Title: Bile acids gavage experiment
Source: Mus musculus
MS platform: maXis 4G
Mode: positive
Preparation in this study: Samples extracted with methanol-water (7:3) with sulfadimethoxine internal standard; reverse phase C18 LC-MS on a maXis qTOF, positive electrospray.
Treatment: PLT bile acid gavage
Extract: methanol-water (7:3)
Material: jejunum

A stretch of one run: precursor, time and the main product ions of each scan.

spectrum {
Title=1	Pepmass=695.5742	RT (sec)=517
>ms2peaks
113.063:2
194.092:2
335.255:4
336.262:7
337.154:2
337.265:3
338.051:2
339.285:86
340.289:20
376.315:3
377.262:5
379.279:100
380.279:16
381.294:3
}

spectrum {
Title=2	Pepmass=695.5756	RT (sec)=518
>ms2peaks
89.062:3
135.008:3
249.107:3
335.259:5
337.257:3
339.286:82
340.290:14
341.287:6
377.265:6
378.294:4
379.216:3
379.281:100
380.283:25
381.287:3
}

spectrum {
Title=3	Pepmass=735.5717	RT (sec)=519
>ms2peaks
135.005:2
170.055:1
184.075:100
185.078:10
186.078:2
191.128:1
363.257:2
377.259:9
378.260:3
378.303:2
379.232:3
379.280:63
380.283:15
381.285:2
}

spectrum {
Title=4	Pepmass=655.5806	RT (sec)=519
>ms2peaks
97.107:3
151.068:3
184.888:3
193.087:3
197.077:4
209.074:4
237.114:4
311.294:3
325.208:4
335.255:7
336.258:12
337.270:17
339.287:100
340.292:16
}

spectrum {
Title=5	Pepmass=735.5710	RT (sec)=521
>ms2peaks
125.004:2
131.078:1
184.074:100
185.078:8
296.137:1
333.210:2
351.233:1
363.175:1
364.259:1
377.264:11
378.267:3
379.218:1
379.280:48
380.284:16
}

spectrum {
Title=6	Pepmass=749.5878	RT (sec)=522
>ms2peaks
89.064:4
184.074:77
185.078:13
237.110:4
319.152:3
377.265:10
378.277:7
379.282:83
380.281:19
393.294:100
394.299:26
395.173:4
395.304:5
749.578:4
}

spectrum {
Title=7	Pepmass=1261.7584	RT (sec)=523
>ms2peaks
184.067:3
186.076:8
204.087:14
222.097:2
366.078:2
366.139:100
367.140:15
368.140:7
528.188:5
572.528:2
690.252:2
747.511:2
811.597:2
889.556:1
}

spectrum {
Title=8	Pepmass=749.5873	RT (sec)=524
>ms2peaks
184.074:4
377.261:10
378.269:3
379.187:1
379.279:72
380.283:17
381.286:3
393.296:100
394.299:21
395.303:4
474.290:2
497.252:1
747.542:1
}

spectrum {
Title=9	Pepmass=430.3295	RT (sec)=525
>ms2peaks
93.076:1
103.058:5
104.065:3
111.113:1
118.091:2
120.084:100
121.041:2
121.088:12
131.051:2
166.090:19
188.070:1
195.105:2
295.110:1
295.212:2
}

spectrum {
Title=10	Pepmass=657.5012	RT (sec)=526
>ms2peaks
301.210:100
302.211:17
303.215:3
325.202:2
327.226:4
377.250:6
379.240:2
379.280:10
380.278:1
401.260:3
}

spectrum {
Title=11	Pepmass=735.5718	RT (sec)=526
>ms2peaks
184.074:70
185.077:3
365.302:11
366.304:3
377.245:15
378.248:3
379.281:100
380.283:20
381.285:3
393.295:6
394.300:2
}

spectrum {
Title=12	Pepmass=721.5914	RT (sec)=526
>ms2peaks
184.075:8
363.287:4
364.291:2
365.300:100
366.305:25
367.306:4
377.242:9
378.247:2
379.281:37
380.285:9
381.291:1
393.303:2
}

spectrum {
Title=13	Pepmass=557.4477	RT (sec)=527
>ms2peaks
134.022:5
179.111:5
193.083:5
262.221:6
266.768:6
284.266:6
285.011:7
301.212:100
302.214:22
340.326:6
350.190:5
453.203:6
487.379:5
509.280:19
}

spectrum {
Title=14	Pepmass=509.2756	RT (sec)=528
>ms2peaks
124.944:6
170.981:6
179.070:3
189.058:4
193.084:4
223.093:4
228.230:3
256.265:7
293.139:3
397.155:4
453.218:18
465.231:10
467.349:4
509.277:100
}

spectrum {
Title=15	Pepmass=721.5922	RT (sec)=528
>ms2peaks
184.073:27
213.111:4
237.111:4
363.284:8
365.153:4
365.244:4
365.301:100
366.305:17
367.304:6
377.246:4
377.286:4
379.282:24
380.283:5
421.238:4
}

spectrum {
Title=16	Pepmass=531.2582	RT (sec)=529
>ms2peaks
123.043:4
123.083:2
221.113:2
237.109:2
319.111:3
327.225:3
342.307:3
375.168:10
431.229:8
432.229:2
487.297:4
529.266:3
529.385:4
531.258:100
}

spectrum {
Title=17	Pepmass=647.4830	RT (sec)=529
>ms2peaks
93.078:3
117.093:3
166.134:3
203.199:3
225.059:3
333.239:32
334.243:4
337.232:100
338.237:28
349.232:3
367.240:7
471.158:3
645.461:10
647.480:39
}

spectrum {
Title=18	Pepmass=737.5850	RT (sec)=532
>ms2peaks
184.074:18
185.079:2
186.080:1
377.264:2
379.280:100
380.284:24
381.294:15
382.298:2
}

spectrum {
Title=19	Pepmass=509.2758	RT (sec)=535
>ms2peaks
193.081:5
195.066:4
221.056:4
247.101:6
251.125:6
256.263:5
293.136:4
397.143:4
397.175:4
443.336:4
453.223:16
454.219:8
465.225:13
509.278:100
}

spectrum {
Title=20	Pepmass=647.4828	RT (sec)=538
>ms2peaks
80.958:6
111.122:7
128.076:6
155.060:7
269.089:7
319.228:7
333.244:11
337.235:22
349.269:6
353.259:7
381.297:9
511.271:10
645.463:7
647.480:100
}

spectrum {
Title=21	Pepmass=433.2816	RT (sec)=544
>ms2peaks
187.102:9
188.108:60
202.121:12
203.118:25
214.124:15
216.139:100
217.143:12
231.149:44
333.158:15
361.191:13
375.203:58
377.218:12
403.236:11
433.281:25
}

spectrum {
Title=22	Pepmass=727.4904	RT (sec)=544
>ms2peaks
169.084:5
171.017:4
177.113:7
181.084:5
184.075:14
315.217:6
365.255:11
374.221:4
385.233:100
386.238:22
389.226:4
403.216:5
415.186:5
544.289:4
}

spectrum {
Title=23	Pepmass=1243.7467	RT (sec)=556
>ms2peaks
187.085:5
204.084:20
205.089:8
366.139:100
367.141:13
423.192:5
692.276:5
754.505:6
808.562:8
938.094:7
1006.332:5
1010.652:5
}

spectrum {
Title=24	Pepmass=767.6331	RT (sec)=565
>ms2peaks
123.051:5
184.074:100
185.082:6
197.087:5
251.107:5
285.174:5
293.129:5
329.243:6
367.321:22
368.324:6
409.214:7
423.307:38
424.324:5
627.531:5
}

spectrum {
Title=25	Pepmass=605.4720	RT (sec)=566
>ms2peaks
197.072:4
255.158:4
265.139:4
307.221:29
308.232:9
321.239:15
322.237:3
401.265:5
446.301:3
447.376:3
603.381:5
603.417:5
603.469:4
605.475:100
}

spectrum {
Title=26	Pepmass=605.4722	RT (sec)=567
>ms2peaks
123.041:2
184.065:2
193.096:2
218.105:2
279.115:2
307.222:36
308.223:6
309.119:2
313.292:2
321.237:8
322.242:3
435.254:2
437.865:2
605.473:100
}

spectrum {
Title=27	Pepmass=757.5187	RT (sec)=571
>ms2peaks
104.111:3
173.099:2
184.074:100
185.080:7
200.094:2
226.953:2
227.129:2
239.018:2
260.178:2
271.108:2
295.141:3
480.336:2
648.704:2
697.473:3
}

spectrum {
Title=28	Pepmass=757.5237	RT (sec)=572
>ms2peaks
146.985:4
179.117:2
184.073:100
185.076:3
194.141:2
222.140:2
228.132:2
235.153:2
291.247:2
295.120:2
496.337:2
697.467:4
754.483:2
755.631:2
}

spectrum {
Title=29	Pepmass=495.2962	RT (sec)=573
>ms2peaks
104.104:2
132.990:5
135.005:5
136.008:3
155.030:3
155.107:2
158.966:4
176.070:4
184.076:6
209.095:3
211.107:2
281.139:2
463.407:3
495.296:100
}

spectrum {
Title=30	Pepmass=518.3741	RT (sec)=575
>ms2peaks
135.007:8
149.029:4
152.087:4
176.075:4
249.067:6
290.198:4
305.130:29
306.134:10
361.192:100
362.194:18
417.250:25
418.252:8
473.314:6
474.313:5
}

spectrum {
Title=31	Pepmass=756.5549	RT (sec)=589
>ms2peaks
98.990:3
104.106:3
146.988:4
184.075:100
206.906:3
237.110:4
295.148:3
337.250:5
341.739:3
348.831:3
573.458:3
635.413:3
697.482:4
756.559:69
}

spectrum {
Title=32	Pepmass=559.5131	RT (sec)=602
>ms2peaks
91.041:6
109.107:5
120.987:5
135.007:8
150.021:5
160.041:5
176.062:7
218.913:10
240.918:5
249.113:6
261.113:5
335.189:5
501.524:7
559.513:100
}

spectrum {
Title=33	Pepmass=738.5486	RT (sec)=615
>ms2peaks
86.100:5
123.044:8
135.007:5
159.140:6
175.038:7
184.075:17
191.028:5
195.102:6
207.140:5
226.948:5
270.976:8
460.289:5
513.757:4
738.547:100
}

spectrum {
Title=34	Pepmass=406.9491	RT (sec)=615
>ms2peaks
101.074:8
135.005:100
179.064:5
185.040:6
192.068:6
202.990:6
205.045:6
237.112:13
238.117:9
251.122:11
319.200:7
350.165:6
405.213:7
405.280:6
}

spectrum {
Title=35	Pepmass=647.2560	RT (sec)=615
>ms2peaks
121.101:5
135.004:5
142.941:24
145.109:6
155.073:5
164.923:100
166.917:7
176.064:10
193.096:6
226.947:8
232.904:22
250.876:6
264.269:6
587.484:6
}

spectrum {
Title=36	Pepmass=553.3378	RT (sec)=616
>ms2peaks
135.004:9
135.045:5
142.940:50
249.098:6
276.176:6
298.353:6
441.217:17
442.221:6
451.247:6
497.232:8
497.276:100
498.281:21
550.627:81
551.627:67
}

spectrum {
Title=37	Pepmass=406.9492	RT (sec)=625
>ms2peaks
135.004:100
136.012:9
181.093:7
195.097:14
203.020:11
221.086:6
224.102:7
237.117:7
279.138:7
291.231:7
347.213:9
347.265:8
349.174:9
405.175:9
}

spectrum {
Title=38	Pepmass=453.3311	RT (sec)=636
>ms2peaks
132.994:4
135.009:14
180.115:3
181.123:4
187.039:100
188.041:10
209.084:4
223.096:8
247.127:4
321.140:4
422.210:4
}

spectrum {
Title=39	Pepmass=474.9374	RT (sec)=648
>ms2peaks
90.989:5
132.991:8
135.004:100
147.007:6
162.053:5
193.085:7
193.126:5
195.059:5
200.951:19
270.001:7
270.979:19
403.233:6
473.339:11
473.394:7
}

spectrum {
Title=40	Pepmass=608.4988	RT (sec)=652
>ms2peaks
132.991:11
135.005:35
175.034:7
200.953:12
219.128:7
226.956:8
251.121:7
270.981:25
277.189:7
283.258:9
409.226:7
423.194:9
424.216:8
608.504:100
}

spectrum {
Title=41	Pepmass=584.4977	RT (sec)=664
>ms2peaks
123.046:6
123.123:7
135.008:26
175.039:11
177.019:5
181.080:6
191.035:6
197.069:5
209.078:9
223.091:7
237.110:6
368.347:7
566.513:7
584.494:100
}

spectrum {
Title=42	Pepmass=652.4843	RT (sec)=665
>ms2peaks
123.044:6
135.005:17
226.952:6
251.128:7
253.160:7
270.980:6
282.144:7
295.149:6
315.004:9
391.254:6
584.497:100
585.500:31
586.520:6
650.499:7
}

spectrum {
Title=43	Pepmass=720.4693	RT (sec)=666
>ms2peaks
137.059:7
174.024:6
182.088:7
226.954:17
270.980:11
316.008:8
339.075:7
421.196:7
529.163:7
584.446:12
584.501:100
585.497:37
586.456:7
586.507:9
}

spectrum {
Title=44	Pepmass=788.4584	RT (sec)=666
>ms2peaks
87.052:7
90.984:21
123.046:7
158.966:83
184.075:42
211.062:8
226.952:100
227.953:9
251.127:8
270.978:17
271.979:7
314.995:11
382.984:8
584.513:11
}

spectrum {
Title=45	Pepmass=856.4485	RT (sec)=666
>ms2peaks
158.970:11
164.919:7
165.992:5
193.084:4
226.951:100
227.952:10
270.972:4
294.940:6
295.153:8
362.915:5
369.174:5
584.497:12
585.493:9
729.480:4
}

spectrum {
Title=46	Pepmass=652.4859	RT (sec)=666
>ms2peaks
135.004:7
196.071:3
200.950:3
216.926:3
237.104:5
244.977:4
249.149:3
270.972:4
311.139:4
314.989:3
418.220:4
584.502:100
585.505:41
586.507:12
}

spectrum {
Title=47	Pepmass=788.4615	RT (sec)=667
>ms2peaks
90.982:14
91.987:6
158.965:65
175.035:8
184.075:56
226.952:100
237.105:7
253.133:7
270.981:15
302.178:5
314.995:9
412.930:6
584.514:7
607.338:7
}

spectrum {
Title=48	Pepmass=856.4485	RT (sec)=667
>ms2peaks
158.968:14
173.157:5
226.952:100
227.954:10
237.109:7
270.982:10
271.059:6
279.195:6
315.008:13
393.189:6
397.084:6
437.186:6
584.512:23
585.507:12
}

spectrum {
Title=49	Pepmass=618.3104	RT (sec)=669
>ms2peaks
135.004:14
160.051:5
233.038:5
315.067:10
323.148:6
333.064:100
334.067:18
335.067:23
411.200:5
521.225:45
522.231:25
523.223:17
615.524:7
615.567:6
}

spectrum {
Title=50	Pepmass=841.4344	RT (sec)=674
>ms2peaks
158.964:49
194.084:6
206.091:6
209.026:7
225.049:7
226.950:100
237.108:8
270.981:6
391.252:7
430.912:11
567.208:7
637.478:6
839.381:8
839.474:6
}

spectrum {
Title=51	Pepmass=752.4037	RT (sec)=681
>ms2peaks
158.965:13
193.090:9
259.136:9
270.978:7
305.151:6
311.204:5
352.180:6
362.912:6
373.232:5
685.453:8
709.383:100
710.388:33
711.387:60
712.371:19
}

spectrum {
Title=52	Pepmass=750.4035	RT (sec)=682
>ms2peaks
193.083:12
270.976:14
309.151:8
351.183:9
355.034:6
475.345:6
506.869:6
507.401:6
709.310:8
709.381:100
710.390:54
711.386:31
712.388:16
732.331:6
}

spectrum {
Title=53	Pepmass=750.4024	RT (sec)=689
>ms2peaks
135.005:2
184.070:2
209.080:3
226.964:2
270.979:3
331.203:2
425.233:2
622.637:3
709.382:100
710.385:52
711.035:3
711.379:68
712.384:19
713.384:3
}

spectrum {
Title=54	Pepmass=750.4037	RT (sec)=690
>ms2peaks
226.948:3
270.977:3
279.169:1
293.133:1
295.154:2
351.181:2
359.157:1
709.376:100
710.378:51
711.223:1
711.377:46
712.376:10
713.379:2
713.416:2
}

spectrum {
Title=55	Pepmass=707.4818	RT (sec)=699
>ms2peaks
123.046:10
226.950:8
290.227:7
319.222:7
338.166:9
345.155:8
356.062:7
437.213:7
574.375:7
607.425:13
639.499:100
640.504:49
641.494:20
663.407:9
}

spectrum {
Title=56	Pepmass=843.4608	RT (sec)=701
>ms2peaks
90.981:11
123.044:4
137.055:4
158.965:51
226.952:100
235.113:4
270.982:4
301.035:6
312.002:4
329.141:5
397.182:4
411.201:5
483.209:4
765.603:4
}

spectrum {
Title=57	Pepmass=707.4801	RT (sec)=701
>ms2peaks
135.009:4
197.077:4
209.075:4
226.949:6
312.271:4
325.214:7
326.168:3
495.260:4
551.321:8
608.385:3
639.497:100
640.496:57
641.497:15
704.531:4
}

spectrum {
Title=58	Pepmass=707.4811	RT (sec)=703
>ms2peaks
137.006:4
158.123:4
162.053:5
226.952:7
237.105:4
251.128:5
325.213:6
421.203:4
463.273:3
573.437:4
639.495:100
640.496:41
641.506:11
642.507:5
}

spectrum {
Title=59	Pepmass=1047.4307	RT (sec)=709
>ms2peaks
135.003:5
137.053:6
158.966:7
218.920:5
226.954:100
227.958:6
231.001:5
294.939:16
362.929:43
430.914:28
431.125:7
433.975:5
441.132:6
498.890:5
}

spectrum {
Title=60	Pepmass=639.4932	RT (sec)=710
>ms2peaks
121.062:7
135.014:7
161.007:6
162.052:9
181.085:13
209.077:7
221.117:16
267.122:8
283.264:17
293.175:7
303.228:6
323.144:8
337.269:9
639.495:100
}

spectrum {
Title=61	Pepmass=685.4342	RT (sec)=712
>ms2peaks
125.056:3
135.010:4
233.151:4
235.130:7
236.083:3
251.124:5
266.108:3
279.158:4
285.126:3
295.154:4
296.155:4
367.201:5
627.574:3
685.439:100
}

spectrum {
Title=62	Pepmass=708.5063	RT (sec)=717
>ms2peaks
439.193:8
495.268:46
496.264:22
551.328:76
552.335:38
553.334:14
607.392:100
608.402:23
609.387:10
609.417:10
639.503:57
640.504:15
663.457:53
664.458:23
}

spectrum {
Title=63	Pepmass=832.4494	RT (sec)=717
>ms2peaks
90.984:3
91.983:3
120.990:3
158.966:24
226.954:100
227.955:4
228.957:3
290.101:3
291.059:3
294.941:7
295.145:3
560.516:13
561.504:8
613.487:3
}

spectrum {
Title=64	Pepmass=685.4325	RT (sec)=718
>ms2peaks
685.436:100
}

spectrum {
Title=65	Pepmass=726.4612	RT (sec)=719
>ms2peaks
685.436:100
686.440:45
687.445:11
688.445:2
}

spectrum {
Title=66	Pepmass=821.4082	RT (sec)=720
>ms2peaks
135.001:5
148.984:6
156.141:4
161.021:5
162.062:4
226.957:10
296.997:4
349.162:5
491.287:4
560.493:6
561.498:7
685.437:100
686.442:42
687.446:22
}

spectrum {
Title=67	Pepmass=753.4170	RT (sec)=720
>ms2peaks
136.994:7
182.129:7
192.022:7
193.081:7
217.041:7
557.301:7
607.396:12
609.401:10
685.431:100
686.438:40
687.435:8
709.377:16
711.373:7
712.378:8
}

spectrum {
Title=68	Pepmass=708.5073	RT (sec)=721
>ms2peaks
439.200:10
495.266:75
496.272:24
551.329:100
552.332:40
553.337:8
607.393:90
608.395:28
609.393:9
639.503:7
640.498:4
663.455:66
664.456:33
665.465:8
}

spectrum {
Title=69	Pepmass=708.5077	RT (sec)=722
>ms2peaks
439.202:11
495.265:82
496.270:24
551.327:100
552.332:47
553.333:11
607.388:99
608.396:50
609.399:6
639.496:5
663.381:6
663.451:73
664.450:29
665.450:9
}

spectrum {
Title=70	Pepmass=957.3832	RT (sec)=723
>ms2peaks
123.048:8
158.969:10
179.073:12
195.102:8
226.954:83
291.152:12
293.136:32
293.174:12
295.117:11
295.151:100
296.153:14
297.135:9
297.171:7
685.418:19
}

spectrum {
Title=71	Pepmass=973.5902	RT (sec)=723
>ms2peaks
137.059:11
193.082:9
226.953:10
270.976:11
307.110:10
307.150:36
309.132:36
309.168:33
311.148:100
311.180:20
312.152:15
312.185:15
313.175:9
371.040:9
}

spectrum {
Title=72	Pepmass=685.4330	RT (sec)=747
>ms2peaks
122.043:3
135.001:3
177.101:3
278.188:3
285.113:3
315.010:3
325.177:3
328.206:2
410.215:3
613.548:2
615.502:23
616.505:10
617.495:4
685.437:100
}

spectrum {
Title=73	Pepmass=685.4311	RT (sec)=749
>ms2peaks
90.981:5
123.045:4
193.091:4
265.143:3
270.976:3
323.148:3
326.134:4
339.165:3
361.233:3
425.212:3
615.492:36
616.501:13
617.504:10
685.435:100
}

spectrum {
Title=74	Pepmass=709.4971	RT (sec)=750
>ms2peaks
135.008:4
158.966:9
193.087:4
325.171:5
351.174:4
397.190:5
496.266:5
551.325:15
607.397:8
608.380:7
641.515:100
642.514:41
643.503:4
663.456:8
}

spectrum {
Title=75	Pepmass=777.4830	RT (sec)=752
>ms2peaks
90.984:7
111.061:6
118.129:7
158.010:7
258.118:7
287.145:7
309.133:10
391.208:6
445.354:6
501.223:6
641.362:7
641.514:100
642.521:63
643.527:22
}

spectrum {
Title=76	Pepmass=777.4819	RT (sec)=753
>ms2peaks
184.076:4
213.117:4
226.950:6
267.083:5
270.000:4
283.113:5
341.160:6
365.168:5
389.240:6
589.405:5
641.513:100
642.458:5
642.514:54
643.525:11
}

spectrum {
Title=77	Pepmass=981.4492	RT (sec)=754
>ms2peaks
158.967:13
175.036:3
226.953:100
251.120:3
325.123:3
336.150:3
338.155:3
362.930:11
363.041:4
366.003:3
389.192:3
474.948:3
503.309:3
940.002:4
}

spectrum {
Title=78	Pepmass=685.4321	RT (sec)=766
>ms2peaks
90.982:8
103.018:10
137.062:9
163.041:10
193.085:15
268.129:9
337.274:9
359.253:9
395.180:7
615.494:84
616.504:54
617.498:16
683.424:8
685.436:100
}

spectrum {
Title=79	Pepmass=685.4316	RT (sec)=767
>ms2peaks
123.048:5
197.081:5
217.122:5
219.069:4
223.092:5
237.111:4
363.181:4
379.249:4
585.382:6
615.496:68
616.509:27
617.499:10
618.507:5
685.440:100
}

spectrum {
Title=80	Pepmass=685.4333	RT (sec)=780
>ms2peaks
123.048:6
123.090:6
181.082:6
191.028:7
198.957:7
237.117:7
251.123:7
253.107:6
367.046:7
490.399:6
615.493:8
616.492:8
683.630:6
685.435:100
}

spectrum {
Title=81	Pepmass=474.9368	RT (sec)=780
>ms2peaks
103.017:6
132.996:9
135.005:100
136.007:8
137.066:10
138.070:6
196.114:6
197.076:9
205.048:8
226.931:7
259.098:7
270.982:25
347.177:6
473.400:9
}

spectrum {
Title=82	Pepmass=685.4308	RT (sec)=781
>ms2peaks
115.082:7
123.043:12
147.003:5
176.065:11
195.101:8
197.077:6
217.082:6
227.091:7
267.124:7
303.055:6
343.089:7
423.233:7
481.284:6
685.437:100
}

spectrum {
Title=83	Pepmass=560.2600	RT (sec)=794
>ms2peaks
135.004:5
145.033:5
184.892:5
216.912:6
226.868:5
226.952:10
240.915:4
244.151:4
245.109:5
300.810:4
308.907:5
348.898:5
558.240:10
560.259:100
}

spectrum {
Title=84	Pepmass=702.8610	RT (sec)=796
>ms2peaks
90.981:3
158.967:22
184.075:16
195.060:2
200.954:3
226.952:100
227.958:4
228.959:2
294.938:7
362.870:2
362.922:23
363.937:3
430.909:5
584.321:2
}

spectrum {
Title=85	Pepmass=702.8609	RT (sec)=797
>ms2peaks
90.983:4
158.966:18
182.091:1
184.073:15
185.077:2
226.951:100
227.957:4
228.952:2
294.935:6
362.858:2
362.925:19
430.913:5
498.900:1
544.867:2
}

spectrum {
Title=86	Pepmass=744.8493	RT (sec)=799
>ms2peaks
90.984:10
158.963:14
200.955:100
226.954:65
251.122:7
268.936:12
270.975:14
322.119:8
336.924:50
362.922:15
404.910:17
525.841:7
540.905:7
545.068:7
}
